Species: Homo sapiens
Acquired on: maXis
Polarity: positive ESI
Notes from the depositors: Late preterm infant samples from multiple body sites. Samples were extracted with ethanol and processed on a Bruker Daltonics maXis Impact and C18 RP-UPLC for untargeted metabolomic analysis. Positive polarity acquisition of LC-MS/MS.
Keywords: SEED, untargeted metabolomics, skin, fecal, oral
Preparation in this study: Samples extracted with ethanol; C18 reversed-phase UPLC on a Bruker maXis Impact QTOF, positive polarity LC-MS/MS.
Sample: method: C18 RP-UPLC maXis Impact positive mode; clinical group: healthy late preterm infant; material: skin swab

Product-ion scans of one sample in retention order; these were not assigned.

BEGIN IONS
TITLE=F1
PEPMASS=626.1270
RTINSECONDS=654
117.0912 3
175.1327 2
477.9929 3
478.9955 3
540.0079 3
541.0124 9
559.0203 3
622.0310 11
623.0347 100
624.0364 22
END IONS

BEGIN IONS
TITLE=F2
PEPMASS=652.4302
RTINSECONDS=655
174.0714 5
175.1355 3
203.0990 3
232.1131 2
247.0488 2
249.0589 2
307.1042 4
337.1069 50
338.1115 14
339.1071 3
365.1421 2
389.2484 3
423.1908 2
447.2981 5
505.3352 2
563.3771 3
621.4296 3
648.1055 2
648.4476 19
648.7784 96
649.1138 100
649.3709 3
649.4469 46
649.7869 10
650.1130 6
END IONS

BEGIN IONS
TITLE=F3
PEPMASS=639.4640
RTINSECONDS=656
117.0917 46
157.1048 19
175.1331 23
186.1245 31
233.1765 24
313.1992 30
331.2075 20
342.2200 30
351.2267 42
371.2447 37
380.2472 94
389.2524 77
409.2683 87
409.7684 45
429.2844 27
438.2914 100
438.7931 41
447.2963 80
448.2993 19
467.3108 90
467.8112 29
496.3294 49
505.3367 50
525.3533 53
525.8560 23
554.3671 24
563.3776 41
621.4214 35
END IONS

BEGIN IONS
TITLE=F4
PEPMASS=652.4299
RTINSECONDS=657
115.0735 3
174.0726 6
175.0693 3
175.1307 2
203.0905 3
209.0285 2
232.1141 2
233.1790 2
247.0487 4
249.0605 2
262.1371 3
289.0934 2
337.1053 61
338.1130 9
365.1525 4
447.3001 3
505.3563 3
563.3740 4
597.3221 3
621.4193 3
648.4409 12
648.7768 100
649.1127 92
649.4466 41
649.7841 9
650.1084 4
650.4570 2
END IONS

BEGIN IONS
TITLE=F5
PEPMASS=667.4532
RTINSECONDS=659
115.0770 5
232.1137 6
261.1340 6
325.1980 6
365.1448 6
496.3319 9
664.4681 6
667.4551 100
END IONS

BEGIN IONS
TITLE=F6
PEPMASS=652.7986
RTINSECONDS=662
87.0450 4
99.0815 7
108.0862 17
117.0909 10
137.1037 4
157.1232 6
174.0716 9
175.1337 4
233.1745 4
249.0617 4
337.1058 100
338.1085 22
365.1566 4
423.1933 4
447.2899 5
505.3396 8
563.3766 9
621.4172 6
649.1145 18
649.4439 24
649.7763 10
END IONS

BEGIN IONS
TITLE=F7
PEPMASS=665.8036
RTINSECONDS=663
115.0779 49
117.0928 87
177.1347 49
186.1299 56
313.2015 47
380.2482 65
380.7536 59
389.2552 58
409.2618 54
438.2851 100
438.7948 49
445.2721 42
447.2894 90
467.3149 70
505.3313 72
525.3456 63
558.0205 51
563.3818 57
583.3932 47
621.4163 93
622.4192 48
663.4620 83
END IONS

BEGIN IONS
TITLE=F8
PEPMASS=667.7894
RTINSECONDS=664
117.0901 3
175.1330 2
186.1267 1
232.1147 2
233.1736 2
261.1360 1
313.2022 1
379.2410 1
380.2473 4
389.2566 2
409.2678 3
409.7809 1
429.2883 2
438.2878 4
438.7930 1
447.2924 5
467.3242 2
467.8210 1
496.3329 3
496.8404 2
505.3351 2
525.3519 2
554.3714 1
563.3757 4
564.3876 1
583.4005 1
621.4179 4
667.7903 100
END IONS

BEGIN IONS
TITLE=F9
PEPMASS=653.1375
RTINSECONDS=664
87.0460 8
99.0830 6
108.0866 21
115.0767 7
117.0918 13
137.1063 8
157.1222 6
166.1302 8
175.1336 12
195.1493 4
215.1621 4
233.1760 7
291.2153 4
331.2104 5
337.1061 100
338.1102 18
339.1148 5
389.2430 6
447.2990 5
448.2992 4
505.3379 7
563.3830 6
619.4037 5
621.4205 9
649.7864 5
END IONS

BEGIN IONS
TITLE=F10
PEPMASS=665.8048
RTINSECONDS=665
117.0940 42
155.0743 33
157.1220 38
174.0734 29
175.1328 34
186.1229 31
261.1348 29
331.2051 21
351.2289 47
371.2432 37
380.2458 59
389.2528 39
409.2687 97
409.7694 32
438.2910 81
438.7895 35
447.2977 100
467.3170 57
467.8121 30
496.3251 48
496.8325 39
505.3387 41
525.3443 32
563.3795 75
583.3988 26
621.4210 36
622.4211 30
663.4726 39
END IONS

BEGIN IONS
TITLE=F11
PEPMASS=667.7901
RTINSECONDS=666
99.0811 2
117.0904 2
157.1051 2
175.1349 3
186.1283 2
233.1769 1
313.2055 1
351.2229 2
380.2504 2
380.7454 1
389.2541 4
409.2687 3
409.7711 2
438.2892 4
438.7831 1
445.2781 1
447.2971 5
467.3093 3
496.3319 3
505.3380 2
525.3535 2
525.8644 2
554.3718 1
554.8785 1
563.3761 3
621.4229 4
622.4296 2
667.7907 100
END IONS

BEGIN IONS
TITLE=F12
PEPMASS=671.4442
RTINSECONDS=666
286.8838 3
667.4609 7
667.7914 81
668.1247 100
668.4600 59
668.7921 19
669.1237 6
669.4480 2
669.9313 2
END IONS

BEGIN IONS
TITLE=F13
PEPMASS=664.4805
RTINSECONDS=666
99.0819 42
117.0921 44
155.0797 40
157.1185 33
174.0720 46
233.1778 36
313.2007 35
351.2258 47
371.2436 42
380.2443 83
380.7516 61
389.2535 76
409.2728 97
409.7722 76
429.2812 34
438.2905 64
438.7915 98
447.2892 86
467.3064 72
467.8102 35
496.3263 66
496.8326 46
505.3342 100
506.3391 46
525.3508 63
563.3835 57
621.4251 77
622.4307 38
END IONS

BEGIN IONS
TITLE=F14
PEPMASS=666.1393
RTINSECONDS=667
117.0910 55
157.1028 42
175.1318 30
203.0909 35
313.2001 32
351.2278 47
371.2443 42
380.2495 53
389.2519 77
409.2697 64
438.2900 88
438.7846 52
447.2884 100
467.3108 85
467.8082 39
496.3321 77
496.8353 46
505.3360 65
506.3352 35
525.3467 34
525.8535 28
554.3793 31
554.8734 33
563.3765 57
564.3849 39
621.4219 65
622.4252 35
663.4692 28
END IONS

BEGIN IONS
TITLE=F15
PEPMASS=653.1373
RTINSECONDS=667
79.0664 4
99.0814 12
108.0849 24
115.0768 9
117.0914 17
137.1078 13
157.0858 4
157.1036 5
157.1250 11
166.1288 9
175.1327 11
215.1567 4
233.1762 13
313.2033 4
337.1059 100
338.1110 21
339.1142 5
387.2428 5
389.2522 17
429.2866 5
447.2961 13
448.2953 6
505.3353 13
545.3634 4
563.3849 8
564.3876 4
621.4205 11
622.4163 7
END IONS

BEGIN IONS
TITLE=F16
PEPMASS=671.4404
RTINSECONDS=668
203.0957 2
667.4626 5
667.7909 90
668.1254 100
668.4597 63
668.7932 20
669.1273 6
669.4535 3
END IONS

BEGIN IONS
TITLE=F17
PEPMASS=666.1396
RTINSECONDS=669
117.0923 40
157.1062 28
175.1353 31
203.0949 28
233.1728 27
249.0657 26
313.2013 33
331.2104 32
351.2259 36
371.2428 36
380.2469 87
389.2538 91
409.2719 63
438.2929 100
438.7922 30
439.2904 28
447.2975 91
448.2974 38
467.3116 85
467.8135 42
496.3324 60
505.3372 75
525.3494 56
525.8594 37
554.3666 26
563.3779 73
564.3812 33
621.4242 68
END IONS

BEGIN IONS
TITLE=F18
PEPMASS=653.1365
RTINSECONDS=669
87.0452 12
99.0809 8
108.0862 26
115.0760 9
117.0910 27
137.1074 29
157.1217 16
166.1273 12
175.1336 22
186.1259 8
195.1489 6
215.1606 4
233.1771 14
255.1573 4
291.2153 4
313.2002 6
331.2083 5
337.1063 100
338.1110 15
339.1120 5
389.2514 11
447.2957 18
505.3357 20
561.3649 4
563.3740 11
564.3877 6
621.4216 17
622.4248 5
END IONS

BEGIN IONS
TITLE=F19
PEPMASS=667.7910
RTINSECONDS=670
117.0924 2
157.1037 1
175.1323 2
313.2028 1
351.2260 2
371.2422 1
380.2472 2
380.7496 1
389.2520 3
390.2555 1
409.2668 4
409.7719 1
438.2895 4
438.7919 1
447.2972 4
448.2994 1
467.3102 3
467.8117 1
496.3305 2
496.8356 1
505.3361 2
525.3528 2
525.8569 1
554.3719 1
563.3821 2
621.4210 3
622.4241 1
667.7908 100
END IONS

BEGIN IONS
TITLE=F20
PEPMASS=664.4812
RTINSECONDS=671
99.0816 34
117.0925 55
157.1048 31
175.1350 36
232.1124 40
313.2006 29
342.2201 32
371.2411 36
380.2474 44
380.7474 52
389.2543 96
409.2677 97
409.7728 40
438.2910 69
438.7899 42
447.2946 99
448.3000 39
467.3083 92
467.8071 40
496.3307 67
505.3391 83
525.3531 37
554.3713 50
554.8726 28
563.3782 49
564.3833 29
621.4224 100
622.4269 32
END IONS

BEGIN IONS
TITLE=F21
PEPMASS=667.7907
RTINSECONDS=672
117.0906 1
175.1300 1
215.1460 1
313.1979 2
331.2106 2
351.2277 1
371.2419 2
380.2450 3
389.2521 4
409.2674 3
409.7714 2
429.2827 1
438.2884 4
438.7895 1
447.2931 3
467.3117 3
467.8065 2
496.3318 2
496.8340 2
505.3394 2
506.3419 1
525.3531 2
525.8579 1
554.3741 1
563.3759 2
564.3751 1
621.4243 3
667.7903 100
END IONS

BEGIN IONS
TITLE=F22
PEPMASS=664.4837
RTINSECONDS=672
117.0911 35
175.1333 38
232.1148 27
313.1979 26
331.2126 30
351.2254 38
351.7339 26
371.2435 29
380.2468 67
380.7518 34
389.2512 79
409.2689 69
409.7690 41
438.2888 83
438.7925 50
447.2933 100
448.2983 25
467.3092 61
467.8138 41
496.3353 65
496.8310 44
505.3361 55
525.3550 36
525.8519 29
554.3730 36
563.3774 66
621.4230 69
622.4286 27
END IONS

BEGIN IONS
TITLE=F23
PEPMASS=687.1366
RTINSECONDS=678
115.0773 3
117.0913 3
175.1308 3
209.0302 3
337.1050 4
380.2486 5
387.2386 4
409.2709 3
409.7713 4
438.2786 4
447.2975 4
496.8323 3
505.3076 3
525.8399 2
554.3751 3
563.3755 3
621.4231 3
679.4650 3
685.4448 3
687.1386 100
END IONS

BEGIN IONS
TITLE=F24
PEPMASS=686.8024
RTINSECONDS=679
99.0817 3
157.1020 3
186.1250 4
233.1726 2
261.1353 2
313.2031 3
337.1086 5
380.2422 2
389.2556 4
408.2440 2
409.2720 7
409.7700 3
438.2887 3
445.2811 2
447.2922 4
466.3038 2
467.3104 3
468.3165 2
496.3362 3
496.8358 3
505.3408 3
525.3480 2
563.3759 4
564.3842 2
583.4016 2
621.4224 5
679.4684 4
686.8013 100
END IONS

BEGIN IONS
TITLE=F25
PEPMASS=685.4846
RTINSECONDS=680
115.0761 50
117.0916 40
157.1053 28
175.1322 47
244.1708 32
313.2022 37
337.1032 31
342.7238 28
371.2427 30
380.2522 100
380.7420 37
389.2508 78
409.2706 59
438.2966 68
438.7878 31
447.2987 76
448.2976 35
467.3134 69
467.8084 61
496.3358 81
496.8338 41
505.3353 62
525.3448 29
525.8439 31
554.3727 38
563.3824 52
621.4201 43
679.4689 99
END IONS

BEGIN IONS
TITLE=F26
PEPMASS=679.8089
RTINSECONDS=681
117.0927 10
175.1320 6
331.2139 6
337.1070 45
338.1097 6
351.2237 7
365.1377 100
366.1413 22
380.2487 7
380.7498 6
389.2504 9
409.2709 19
438.2903 13
447.2941 10
467.3120 17
467.8176 7
496.8359 6
505.3387 8
525.3501 8
554.3753 7
563.3697 6
583.4033 6
621.4200 8
676.7852 16
677.1218 16
677.4191 12
677.4640 17
677.7867 6
END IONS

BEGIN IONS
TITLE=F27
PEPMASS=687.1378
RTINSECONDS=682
117.0908 3
175.1346 1
186.1252 2
313.1951 2
337.1039 1
342.2226 2
351.2281 1
380.2462 3
380.7499 1
389.2552 2
409.2713 4
409.7677 2
438.2895 4
438.7872 1
447.2892 4
467.3123 3
467.8166 1
496.3335 3
496.8358 2
505.3338 3
525.3482 2
563.3776 2
564.3810 1
583.3894 2
621.4262 2
679.4566 3
680.4700 2
687.1380 100
END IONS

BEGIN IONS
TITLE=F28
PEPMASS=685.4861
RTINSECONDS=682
117.0922 41
186.1250 33
313.2003 24
337.0998 35
342.2226 33
371.2359 24
380.2467 61
380.7541 39
389.2530 90
409.2677 71
409.7666 36
438.2909 91
438.7931 25
447.2928 96
467.3112 100
467.8127 25
496.3336 59
505.3319 66
525.3505 42
525.8571 27
554.3705 27
554.8761 24
563.3809 49
583.3954 27
621.4204 72
641.4340 28
679.4637 71
680.4749 26
END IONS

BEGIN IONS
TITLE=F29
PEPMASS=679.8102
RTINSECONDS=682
117.0923 9
175.1317 11
337.1069 56
338.1091 11
365.1388 100
366.1407 28
371.2394 8
380.2442 12
380.7488 12
389.2499 8
409.2683 17
409.7696 7
437.2759 8
438.2903 24
438.7949 10
447.2977 20
467.3099 16
467.8137 11
496.3318 25
496.8376 10
506.3400 8
525.3572 11
554.3682 8
563.3821 12
621.4225 8
676.7872 14
677.1192 11
677.4477 18
END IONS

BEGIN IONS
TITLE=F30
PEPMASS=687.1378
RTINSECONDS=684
117.0908 2
157.1221 1
175.1364 2
215.1456 1
351.2257 2
371.2406 2
380.2457 3
389.2520 4
409.2699 3
409.7722 2
429.2807 1
438.2853 5
438.7903 2
447.2931 3
467.3099 3
467.8150 2
496.3319 3
496.8357 2
505.3380 3
525.3508 2
525.8573 1
554.3754 2
554.8806 1
563.3817 3
621.4197 4
622.4218 1
679.4657 4
687.1367 100
END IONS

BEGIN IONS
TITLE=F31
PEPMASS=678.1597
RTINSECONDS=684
117.0907 9
157.1044 9
175.1323 8
186.1239 10
313.2006 11
331.2142 8
337.1044 43
338.1066 10
351.2260 9
365.1371 100
366.1394 21
380.2461 23
389.2530 15
409.2703 20
409.7701 11
438.2916 28
438.7933 12
447.2955 26
467.3084 21
467.8138 10
496.3320 22
496.8332 9
505.3406 15
525.3543 17
554.3765 10
554.8772 9
563.3781 15
621.4172 14
END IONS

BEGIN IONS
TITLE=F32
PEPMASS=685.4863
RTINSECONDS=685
117.0910 42
175.1315 39
186.1251 48
273.1857 34
313.1964 41
331.2112 36
351.2256 72
371.2427 32
380.2483 62
380.7470 39
389.2521 56
409.2649 75
409.7692 41
438.2893 68
438.7901 46
447.2926 98
467.3111 80
496.3301 84
496.8337 45
505.3350 88
506.3331 39
525.3513 43
525.8602 31
554.3695 41
563.3736 69
583.3938 32
621.4167 91
679.4625 100
END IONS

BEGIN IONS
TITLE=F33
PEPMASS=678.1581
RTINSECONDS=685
117.0913 10
175.1333 11
186.1225 7
331.2091 9
337.1045 49
351.2226 11
365.1369 100
366.1430 17
380.2484 22
380.7491 7
389.2542 16
409.2688 24
409.7701 18
438.2869 22
438.7920 12
447.2948 21
467.3094 30
467.8116 13
496.3282 20
496.8320 11
505.3396 18
524.3445 8
525.3508 23
525.8494 10
554.3732 11
554.8779 10
563.3799 12
621.4197 11
END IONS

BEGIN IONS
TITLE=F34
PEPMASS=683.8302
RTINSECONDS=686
117.0915 31
175.1342 51
186.1243 42
313.2014 35
351.2268 39
366.1432 50
380.2479 57
389.2504 68
409.2670 86
409.7680 55
438.2901 75
438.7917 49
447.2958 88
467.3120 100
467.8131 59
496.3314 78
496.8327 37
505.3383 74
506.3380 31
525.3516 59
525.8546 31
554.3708 47
554.8732 34
563.3796 81
583.3987 31
621.4205 78
622.4236 35
679.4595 67
END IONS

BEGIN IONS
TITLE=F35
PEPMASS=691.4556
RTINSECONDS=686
99.0790 3
117.0913 2
174.0711 3
204.0876 2
209.0323 3
249.0629 4
363.1383 3
365.1521 4
425.1880 2
481.2345 3
505.3428 3
539.2816 2
563.3763 4
621.4146 3
679.4456 5
686.7913 2
687.1396 6
687.4722 14
687.7452 4
687.8044 100
688.1376 49
688.4736 31
688.8098 6
689.4735 3
691.4531 6
END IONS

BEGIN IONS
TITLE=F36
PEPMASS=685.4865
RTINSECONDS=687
117.0913 32
157.1058 34
175.1314 38
186.1243 39
351.2289 36
371.2408 31
380.2467 70
380.7496 30
389.2520 71
409.2678 100
409.7716 53
429.2841 30
438.2917 89
438.7928 50
439.2919 29
447.2976 94
448.2972 29
467.3098 76
467.8109 46
496.3324 76
496.8277 39
505.3359 92
525.3500 52
525.8604 34
563.3780 72
621.4194 92
679.4670 86
680.4659 29
END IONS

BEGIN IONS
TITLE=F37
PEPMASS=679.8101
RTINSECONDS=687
117.0902 14
175.1331 15
313.1989 13
331.2121 11
337.1044 48
338.1086 11
342.2195 11
351.2258 16
365.1371 100
366.1416 19
371.2400 12
380.2480 24
380.7481 12
389.2537 23
409.2687 37
409.7697 17
438.2886 30
438.7922 15
447.2945 37
467.3100 35
467.8138 20
496.3305 31
496.8354 17
505.3365 20
525.3495 20
554.3735 13
563.3757 16
621.4215 19
END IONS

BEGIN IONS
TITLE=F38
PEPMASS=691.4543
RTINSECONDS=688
174.0724 3
203.0962 4
207.0195 3
247.0473 3
249.0744 6
305.0882 3
307.1071 3
309.1088 3
331.2105 3
365.1408 5
423.1958 3
447.2888 3
505.3298 6
563.3792 5
597.3173 4
621.3931 4
621.4219 5
679.4570 7
680.4650 4
686.7980 3
687.1332 5
687.4695 21
687.8052 100
688.1408 73
688.4739 23
688.8083 11
689.1401 3
691.4614 6
END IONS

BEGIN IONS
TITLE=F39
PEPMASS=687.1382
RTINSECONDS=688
117.0916 2
157.1046 1
175.1343 1
215.1454 1
331.2123 1
342.2205 1
351.2269 1
380.2499 3
380.7439 1
389.2529 2
409.2669 3
409.7709 2
438.2900 3
438.7916 2
447.2949 4
467.3117 3
467.8131 2
496.3310 3
496.8306 2
505.3380 3
525.3557 2
525.8571 1
554.3725 1
563.3776 3
621.4214 3
679.4635 4
680.4634 2
687.1370 100
END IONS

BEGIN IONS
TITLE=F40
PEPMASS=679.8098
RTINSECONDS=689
117.0907 16
175.1336 16
186.1246 14
337.1062 47
338.1090 11
351.2291 16
365.1369 100
366.1413 19
371.2423 12
380.2465 30
380.7484 14
389.2526 26
409.2677 32
409.7692 12
438.2900 43
438.7892 14
447.2922 29
467.3101 32
467.8102 12
496.3306 28
496.8306 11
505.3351 30
506.3373 10
525.3521 20
554.3776 10
563.3790 16
612.4171 11
621.4195 18
END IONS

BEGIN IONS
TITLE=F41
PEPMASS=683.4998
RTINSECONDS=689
117.0920 55
175.1328 42
313.2008 42
351.2248 43
365.1365 35
366.1401 43
371.2406 42
380.2469 77
380.7479 38
389.2500 86
409.2672 84
409.7688 43
438.2869 100
438.7903 60
447.2931 84
448.3002 36
467.3102 87
467.8098 69
496.3320 61
496.8298 41
505.3359 88
525.3553 48
525.8552 39
554.3708 45
563.3812 56
621.4205 69
679.4627 82
680.4632 37
END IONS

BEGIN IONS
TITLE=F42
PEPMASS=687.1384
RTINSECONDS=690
117.0913 2
175.1321 1
313.2017 2
331.2130 1
351.2252 2
380.2483 3
380.7471 1
389.2531 3
409.2690 4
409.7710 2
438.2901 5
438.7887 1
447.2924 3
467.3126 4
467.8128 2
496.3333 3
496.8346 2
505.3365 3
525.3487 2
525.8571 1
554.3755 2
554.8753 1
563.3798 2
564.3828 1
621.4221 3
679.4664 3
680.4718 1
687.1370 100
END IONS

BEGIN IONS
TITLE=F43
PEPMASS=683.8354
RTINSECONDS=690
117.0919 29
157.1059 24
186.1239 33
233.1772 31
313.1982 32
365.1379 29
371.2430 33
380.2468 80
380.7516 37
389.2529 57
409.2675 92
409.7713 37
438.2894 89
438.7938 45
447.2949 84
467.3100 100
467.8112 57
496.3309 75
496.8298 34
505.3391 56
525.3500 55
525.8530 37
554.3723 36
563.3770 64
583.3948 27
621.4213 50
679.4622 79
680.4614 27
END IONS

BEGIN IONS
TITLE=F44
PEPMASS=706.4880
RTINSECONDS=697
133.9776 3
186.1223 5
342.2296 3
351.2298 4
365.1369 65
366.1363 12
380.2417 4
389.2452 5
409.2706 4
409.7727 8
438.2899 6
438.7896 6
447.2970 4
467.3077 6
467.8169 3
496.3264 5
505.3445 3
525.3591 3
554.3852 4
563.3817 3
621.4203 3
706.4842 100
END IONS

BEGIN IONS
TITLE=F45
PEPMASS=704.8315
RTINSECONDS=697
174.0766 6
365.0772 6
365.1378 100
366.1418 21
380.2514 8
389.2523 8
409.2651 16
409.7687 13
438.2873 13
447.2882 10
467.3115 14
496.3410 10
496.8333 8
505.3357 11
561.3652 6
621.4283 7
END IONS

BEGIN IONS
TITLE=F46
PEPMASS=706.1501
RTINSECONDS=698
117.0891 4
215.1445 2
331.2173 3
351.2223 4
351.7274 3
365.1362 47
366.1396 8
380.7359 2
387.2390 2
389.2517 4
409.2647 3
438.2831 5
447.2955 5
467.3055 7
467.8092 3
496.3304 3
496.8317 2
505.3375 4
525.3492 4
525.8505 2
554.3737 2
563.3812 2
583.3955 2
621.4240 4
679.4653 5
680.4648 2
687.1344 2
706.1486 100
END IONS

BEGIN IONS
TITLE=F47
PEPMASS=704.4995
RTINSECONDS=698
115.0780 7
155.0793 9
157.1001 9
186.1273 10
331.2136 8
351.2226 8
365.1376 100
366.1410 18
371.2434 7
387.2339 7
389.2533 14
409.2708 17
409.7661 15
438.2858 11
447.2915 19
467.3092 20
467.8199 8
496.3303 17
496.8335 14
503.3040 8
505.3333 21
525.8428 8
554.3694 10
561.3613 9
563.3755 19
583.8961 7
621.4229 23
679.4618 12
END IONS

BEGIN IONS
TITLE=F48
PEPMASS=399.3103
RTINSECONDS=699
115.9649 11
133.9769 6
397.2985 6
399.3091 100
END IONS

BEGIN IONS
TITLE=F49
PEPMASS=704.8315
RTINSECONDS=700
117.0926 9
175.1305 10
351.2286 22
365.1371 100
366.1414 13
371.2388 11
380.2457 16
389.2531 23
408.2523 9
409.2678 17
409.7747 16
438.2915 27
438.7891 17
447.2949 12
448.2961 11
467.3110 21
467.8083 13
496.3311 12
496.8323 9
505.3385 14
525.3575 13
525.8530 13
554.8710 10
563.3768 19
583.8997 9
621.4126 9
622.4233 10
679.4702 18
END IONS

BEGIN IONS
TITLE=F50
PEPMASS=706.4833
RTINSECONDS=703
117.0893 2
175.1322 2
186.1258 2
313.2033 1
351.2280 3
365.1375 11
366.1400 2
371.2487 1
380.2494 2
389.2498 3
409.2675 3
409.7715 1
438.2892 5
438.7929 2
447.2935 3
467.3104 4
467.8159 3
496.3308 4
496.8344 2
505.3331 3
525.3510 2
525.8560 2
554.8696 2
563.3792 3
621.4144 3
622.4214 1
679.4608 3
706.4841 100
END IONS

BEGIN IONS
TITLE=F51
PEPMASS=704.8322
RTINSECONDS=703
117.0912 18
175.1324 18
186.1247 30
313.1971 20
351.2245 14
365.1376 100
366.1356 20
371.2428 15
380.2478 35
389.2511 49
409.2683 39
409.7682 26
438.2863 43
438.7891 29
439.2899 19
447.2962 34
467.3056 44
467.8117 24
496.3312 49
497.3348 16
505.3351 39
525.3486 25
525.8445 15
554.3705 21
563.3831 28
583.8971 16
621.4227 51
679.4627 39
END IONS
